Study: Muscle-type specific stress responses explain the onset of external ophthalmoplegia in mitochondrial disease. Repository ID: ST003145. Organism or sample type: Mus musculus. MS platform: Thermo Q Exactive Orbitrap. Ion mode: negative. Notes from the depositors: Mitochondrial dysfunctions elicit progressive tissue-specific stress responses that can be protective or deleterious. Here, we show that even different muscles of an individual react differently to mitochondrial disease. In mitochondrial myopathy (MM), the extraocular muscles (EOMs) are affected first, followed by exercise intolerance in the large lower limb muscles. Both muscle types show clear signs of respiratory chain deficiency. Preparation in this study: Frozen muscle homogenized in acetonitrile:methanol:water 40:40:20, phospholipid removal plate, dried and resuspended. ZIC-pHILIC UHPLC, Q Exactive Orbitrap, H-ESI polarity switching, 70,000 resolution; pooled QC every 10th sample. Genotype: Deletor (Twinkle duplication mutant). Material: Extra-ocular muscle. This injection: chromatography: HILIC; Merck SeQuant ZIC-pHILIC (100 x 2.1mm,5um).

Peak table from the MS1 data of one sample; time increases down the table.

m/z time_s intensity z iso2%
99.009 699 5.8e5 - -
341.109 700 1.9e6 - -
131.083 700 1.1e6 - -
379.028 700 5.7e5 - -
508.987 700 5.0e5 - -
420.970 700 4.2e5 - -
338.989 701 4.4e6 1 -
59.985 701 2.8e5 - -
179.056 702 6.5e5 - -
101.025 702 5.4e5 - -
166.029 702 3.6e5 - -
221.067 703 3.8e5 - -
281.088 703 2.9e5 - -
60.022 703 2.6e5 - -
239.115 704 7.1e5 - -
517.037 706 1.3e6 - -
429.022 706 8.3e5 - -
135.030 706 4.8e5 - -
689.159 707 5.6e5 - -
75.009 707 3.6e5 - -
173.515 707 3.4e5 - -
347.210 707 2.9e5 - -
98.967 707 1.9e5 - -
239.034 708 5.7e5 - -
133.014 709 3.5e6 - -
135.031 709 5.5e5 - -
134.047 709 2.7e5 - -
77.235 709 2.2e5 - -
267.073 710 1.2e6 - -
399.010 710 9.1e5 - -
577.060 710 8.3e5 - -
177.041 710 5.7e5 - -
213.079 710 1.9e5 - -
224.866 711 3.4e5 - -
91.649 711 2.2e5 - -
103.004 713 4.4e6 - -
426.022 713 7.8e5 - -
459.031 713 5.3e5 - -
421.039 713 3.7e5 - -
310.994 713 2.0e5 - -
